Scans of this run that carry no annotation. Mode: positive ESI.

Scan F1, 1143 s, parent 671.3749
dominant at m/z 300.1891.
intermediate at m/z 141.1009	169.0954	469.2408	540.2769.
minor at m/z 70.0660	86.0953	203.1275	372.1968	413.2976	469.2248	512.2984	540.2545	671.3813.

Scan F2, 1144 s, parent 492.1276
dominant at m/z 228.0657	270.0818	352.1136.
intermediate at m/z 94.0297	177.0564	199.0535	211.0656	229.0900	261.1188	272.0630	326.1092	396.1178.
minor at m/z 138.0179	241.0645.

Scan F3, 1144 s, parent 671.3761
dominant at m/z 300.1964.
intermediate at m/z 70.0691	141.0992	169.0979	203.1424	469.2423	540.2927.
minor at m/z 86.0988	231.1076	413.2776	540.2244	540.2698	540.3163.

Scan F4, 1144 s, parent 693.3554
dominant at m/z 580.2789.
intermediate at m/z 280.0970	365.2042	509.2048	509.2343	509.2539	580.2339	675.2223.
minor at m/z 86.0968	322.1900	411.2603	647.2119.

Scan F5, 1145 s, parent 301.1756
dominant at m/z 57.0707	86.0980	119.0793	132.1007	199.0913	255.0856.
intermediate at m/z 85.0641	114.0929	133.1042	142.0812	213.0857	250.9953.
minor at m/z 57.0781	77.0399.

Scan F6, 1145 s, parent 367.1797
dominant at m/z 181.0465	211.0602	251.0949	331.1566	349.1933.
intermediate at m/z 123.9798	154.0910	161.0688	165.0596	209.0487	237.0729	239.0647	331.1349	349.1751.

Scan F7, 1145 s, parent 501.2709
dominant at m/z 164.1068	192.0991	289.1543	501.2710.
intermediate at m/z 136.1105	213.1189	233.1671	261.1626	386.2103	429.1572.
minor at m/z 80.0521	108.0423	122.0627	404.1844.

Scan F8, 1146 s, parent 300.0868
dominant at m/z 198.0907	254.0857.
intermediate at m/z 128.0611	143.0788	186.0569	226.0813	282.0916	284.0433.
minor at m/z 105.0690	115.0558	129.0696	155.0730	168.0757	183.0630.

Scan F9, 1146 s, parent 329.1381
dominant at m/z 98.9844	205.0849.
intermediate at m/z 81.0699	131.0484	135.0857	147.0394	157.0985	163.0731	174.9938	189.0604	261.1005	275.2090	311.1191	329.1388.

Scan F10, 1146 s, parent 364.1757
dominant at m/z 205.0837	329.1383.
intermediate at m/z 163.0703	189.0517	293.2236.
minor at m/z 55.9381	117.0673	120.0553	131.0460	135.0882	151.0670	151.0790	261.0355	293.2043.

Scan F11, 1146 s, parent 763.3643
dominant at m/z 263.1399.
intermediate at m/z 376.2179	388.1537	473.2463	501.2391	763.3632.
minor at m/z 70.0680	86.0971	120.0819	217.1400	360.1502	360.1669	473.2089	598.2762.

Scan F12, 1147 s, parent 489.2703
dominant at m/z 213.1242.
intermediate at m/z 70.0674	116.0680	150.0854	178.0878	277.1687	333.1835	430.1568	444.1635.
minor at m/z 178.0772.

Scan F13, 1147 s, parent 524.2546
dominant at m/z 524.2576.
intermediate at m/z 232.1092	329.1376	427.2176.
minor at m/z 165.1165	263.1477	264.1376	330.1456	506.2788.

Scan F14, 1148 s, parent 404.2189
dominant at m/z 164.1059	192.0998	289.1285	291.1873	404.2169.
intermediate at m/z 131.0833	136.1113	233.1502	233.1664	309.2087.
minor at m/z 94.0643	133.1051	192.1074	386.1772.

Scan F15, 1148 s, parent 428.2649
dominant at m/z 428.2632.
intermediate at m/z 382.1622.
minor at m/z 86.0953	164.0196	210.0979	227.0279.

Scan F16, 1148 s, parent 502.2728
dominant at m/z 164.1030	165.1095	192.0972	193.1063	233.1686	290.1574.
intermediate at m/z 213.1239	262.1677	289.1454.
minor at m/z 122.0569	290.1457.

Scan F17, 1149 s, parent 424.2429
dominant at m/z 70.0696	165.9692	168.0995	208.0969	406.1303	406.2035.
intermediate at m/z 131.0889	290.2117	309.1817	406.1183.

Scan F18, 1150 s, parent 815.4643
dominant at m/z 537.3015	650.3767.
intermediate at m/z 225.1636	253.1547	352.2244	466.2464	466.2752	650.4145	815.4687.
minor at m/z 140.0664	225.1716	352.2368	409.2720	563.3071.

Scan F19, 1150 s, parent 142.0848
dominant at m/z 55.9377	56.9432	72.9387.
intermediate at m/z 55.0577	68.9369	100.9377.
minor at m/z 56.9657	71.9311	97.9647	100.9299.

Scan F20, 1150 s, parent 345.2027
dominant at m/z 120.0640	132.0918	198.1459	273.1819	328.0834.
intermediate at m/z 67.0530	74.0580	81.0712	86.0999	102.0580	109.1036	241.0589	264.0941	327.1445.

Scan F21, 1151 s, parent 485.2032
dominant at m/z 310.1502	338.1525.
intermediate at m/z 168.0565	169.0770	338.1116	467.1762	485.2012.
minor at m/z 353.2267.

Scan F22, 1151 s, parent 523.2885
dominant at m/z 263.1358	329.1484	426.1840	426.2060	495.2690	523.2849.
intermediate at m/z 70.0687	120.0801	232.1016	243.1428	332.1468	344.1523	426.2304	479.2611.

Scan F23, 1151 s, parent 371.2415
dominant at m/z 250.9701	266.9998.
intermediate at m/z 73.0496	129.0559	248.9908	281.0524	355.0698	371.2377.
minor at m/z 133.0131	178.9687	206.9977	222.9344	265.0158	285.0080.

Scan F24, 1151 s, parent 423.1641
dominant at m/z 359.1082.
intermediate at m/z 167.0729	199.0843	237.0616	255.0970	263.1037	283.0910	301.1010	313.1182	391.1256.
minor at m/z 67.0560	169.0607	235.0894.

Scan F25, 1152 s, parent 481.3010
dominant at m/z 86.0977	160.1344	273.2170.
intermediate at m/z 70.0678	155.1141	156.1105	181.0960	199.1768	209.0927	273.2316	285.1076	287.2157	294.1742.
minor at m/z 278.2196.

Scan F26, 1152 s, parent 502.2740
dominant at m/z 164.1102	165.1166	192.0984	261.1508	289.1538	290.1590	359.2054	378.1506.
intermediate at m/z 165.1071	192.1104	193.0965	193.1066	233.1697	474.2878.

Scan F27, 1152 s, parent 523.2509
dominant at m/z 523.2518.
intermediate at m/z 263.1393	426.1968.
minor at m/z 232.0939	233.1665	329.1415	329.1593	348.0751	410.2036	451.2928	463.1678	479.2475	495.2776	521.5975.

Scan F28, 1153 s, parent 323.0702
dominant at m/z 133.9901	159.0121	178.9856	238.0544.
intermediate at m/z 95.0848	96.0440	133.1081	147.0023	154.0885	154.1267	178.9975	182.1164	291.0601	323.0735.

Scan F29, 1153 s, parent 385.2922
dominant at m/z 218.0647	353.1024.
intermediate at m/z 70.0675	133.9859	165.0235	194.0607	195.0282	195.0686	293.0845	305.0369	321.0721	321.0907	367.1190	367.1582.

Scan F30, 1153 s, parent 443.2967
dominant at m/z 135.0482	160.1292	215.0289	347.1042	380.2103	397.1987.
intermediate at m/z 239.1446.

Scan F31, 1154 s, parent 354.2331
dominant at m/z 354.2332.
intermediate at m/z 133.9893.
minor at m/z 210.0662	213.1219	248.0579	269.0620	308.1467.

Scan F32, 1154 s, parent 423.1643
dominant at m/z 167.0740	195.0882	205.0878	217.0845	230.1122	239.0680	249.0919	283.0870	313.0976	327.1307	359.1084	377.0946.
intermediate at m/z 167.0656	423.1652.

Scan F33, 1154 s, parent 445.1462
dominant at m/z 445.1488.
intermediate at m/z 269.1836	341.0179.
minor at m/z 57.0345	72.0827	147.0632	241.0853	340.1051	353.0970.

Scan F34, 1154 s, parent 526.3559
dominant at m/z 481.2919.
intermediate at m/z 144.1037	158.0961	270.1106	273.2224	329.1465	355.2083	508.2863.
minor at m/z 181.1016	233.1072.

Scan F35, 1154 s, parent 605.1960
dominant at m/z 605.2028.
intermediate at m/z 410.1273.
minor at m/z 440.3337.

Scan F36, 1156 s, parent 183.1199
dominant at m/z 56.9452	80.0486	97.9706	98.9838	105.0330.
intermediate at m/z 51.0244	55.9366	67.9367	77.0418	80.9723	96.9434	100.9362	115.0506	141.9628.

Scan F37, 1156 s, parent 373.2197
dominant at m/z 252.9610	268.9898	373.2174.
intermediate at m/z 73.0463	357.0683.
minor at m/z 75.0451	179.1007	266.9998	267.0231	271.0647	283.0370	283.0522	287.0028	357.0479.

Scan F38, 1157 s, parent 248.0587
dominant at m/z 133.9895.
intermediate at m/z 202.1306.
minor at m/z 56.9676	77.0418	98.0947	105.0720	107.9763.

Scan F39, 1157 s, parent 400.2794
dominant at m/z 86.0972	133.9874	269.1798	364.2798	382.1308.
intermediate at m/z 128.1087	151.0336	175.0135	245.1861	340.1026	382.2826	382.3088.

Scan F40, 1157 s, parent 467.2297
dominant at m/z 69.0314	155.0679	156.0673.
intermediate at m/z 69.0371	133.9923	173.0773.

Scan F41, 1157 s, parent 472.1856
dominant at m/z 300.1108	472.1796.
intermediate at m/z 367.1393.
minor at m/z 305.1885	383.1550.

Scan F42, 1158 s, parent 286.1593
dominant at m/z 243.0945	270.1245.
intermediate at m/z 91.0536	197.0763	198.9012	240.1025	241.0919	256.1083	271.1349.
minor at m/z 153.0549	154.0608	180.9032	194.0901	242.0615.

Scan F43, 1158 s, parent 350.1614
dominant at m/z 198.0646	241.0828	273.1096	315.1250.
intermediate at m/z 121.0940	141.0731	149.9651	153.0671	213.0807	219.0352	226.0477	226.0647	283.0891	350.1635.

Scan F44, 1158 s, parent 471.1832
dominant at m/z 471.1857.
intermediate at m/z 281.0990	299.1180	385.1564.
minor at m/z 145.1025	195.0630	213.0725	299.0973	353.1527	367.1233	367.1403	367.1494	367.1619	385.1288.

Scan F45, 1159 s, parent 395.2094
dominant at m/z 195.1311	247.1190	349.0964	359.1785	377.2220.
intermediate at m/z 265.1146.
minor at m/z 109.1018	145.0939	155.0982.

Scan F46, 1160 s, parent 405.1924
dominant at m/z 67.0583	105.0662	119.0855	129.0721	137.0596	144.0893	149.0155	190.0814	214.9191	263.1226	308.1429.
intermediate at m/z 177.0883.

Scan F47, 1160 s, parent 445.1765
dominant at m/z 307.0993	341.0087	364.1422	445.1753.
intermediate at m/z 177.0535	223.1206	263.0768	277.0912.
minor at m/z 273.1015	365.1501.

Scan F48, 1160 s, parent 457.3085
dominant at m/z 86.0961	133.9919	248.0590	308.2122	457.3030.
intermediate at m/z 86.1045	122.0717	212.1269	245.1893	298.1230	302.1646	326.2251	397.1682.
minor at m/z 349.1354.

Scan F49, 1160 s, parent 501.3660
dominant at m/z 86.0980	164.1077	192.1012	212.1334	289.1448	325.2038	333.1680.
intermediate at m/z 211.0655	233.1793	245.1771	245.1876	261.1564	289.1549	297.1759.

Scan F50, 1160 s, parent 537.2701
dominant at m/z 120.0802	147.0631	265.0169	281.0554	282.0499	282.0666	313.1516	327.9825	537.2717.
intermediate at m/z 103.0594	166.0838	281.0395	375.1909.
minor at m/z 86.0982.

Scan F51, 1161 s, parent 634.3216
dominant at m/z 634.3121.
intermediate at m/z 279.1035.
minor at m/z 70.0678.

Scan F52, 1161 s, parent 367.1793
dominant at m/z 211.0674	251.0922	323.2193	331.1570	349.1647.
intermediate at m/z 69.0708	137.0208	161.0250	166.0375	195.0567	223.0932	237.0822	331.1775	349.2028.

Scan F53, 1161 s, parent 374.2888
dominant at m/z 151.0783	198.1416	253.9610	269.9924	282.0703	303.1873.
intermediate at m/z 73.0501	231.1055	251.9869	268.0132	303.1590.
minor at m/z 55.0593.

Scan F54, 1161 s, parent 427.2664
dominant at m/z 427.2643.
minor at m/z 133.9834	167.0711	211.0635.

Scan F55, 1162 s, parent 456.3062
dominant at m/z 86.0972	184.1319	212.1308	245.1798.
intermediate at m/z 133.9956	194.1078	279.2167	325.1441	325.2225.
minor at m/z 297.2186	307.2134	420.2295.

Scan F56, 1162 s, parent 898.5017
dominant at m/z 549.3019	620.3391	733.4218	898.4910.
intermediate at m/z 299.1717	407.2640	435.2594	464.2580	492.2877	577.3289.
minor at m/z 271.1751	294.1746	592.3435	733.3698.

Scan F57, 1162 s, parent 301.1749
dominant at m/z 57.0737	86.0983	198.1453.
intermediate at m/z 85.0653.
minor at m/z 69.0722	76.0414	105.0742	201.1656.

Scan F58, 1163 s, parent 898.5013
dominant at m/z 549.2982	620.3344	733.4170.
intermediate at m/z 407.2646	435.2548	492.2732	521.3022	577.3337	592.3373	880.4593.
minor at m/z 228.1375	279.1698	577.3163	880.5065.

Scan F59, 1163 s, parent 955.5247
dominant at m/z 618.3227	955.5137.
intermediate at m/z 374.1980	470.1924	487.2312	601.3122	618.3437	687.3875	715.4043	824.4549	938.4919.
minor at m/z 243.1147	359.1732	600.3120.

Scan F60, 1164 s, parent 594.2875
dominant at m/z 385.1847.
intermediate at m/z 349.1582	349.1749	355.0689	356.0558	367.1826.
minor at m/z 181.0552	211.0677	222.0911	321.1296	331.1545	367.1613	374.1299	385.1438.

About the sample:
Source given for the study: vinegar
Acquired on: Agilent 5977B,  TripleTOF5600
Run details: material: commercial vinegar
Project: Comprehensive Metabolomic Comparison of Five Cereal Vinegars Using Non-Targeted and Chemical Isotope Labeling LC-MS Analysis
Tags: GC-MS, LC-MS
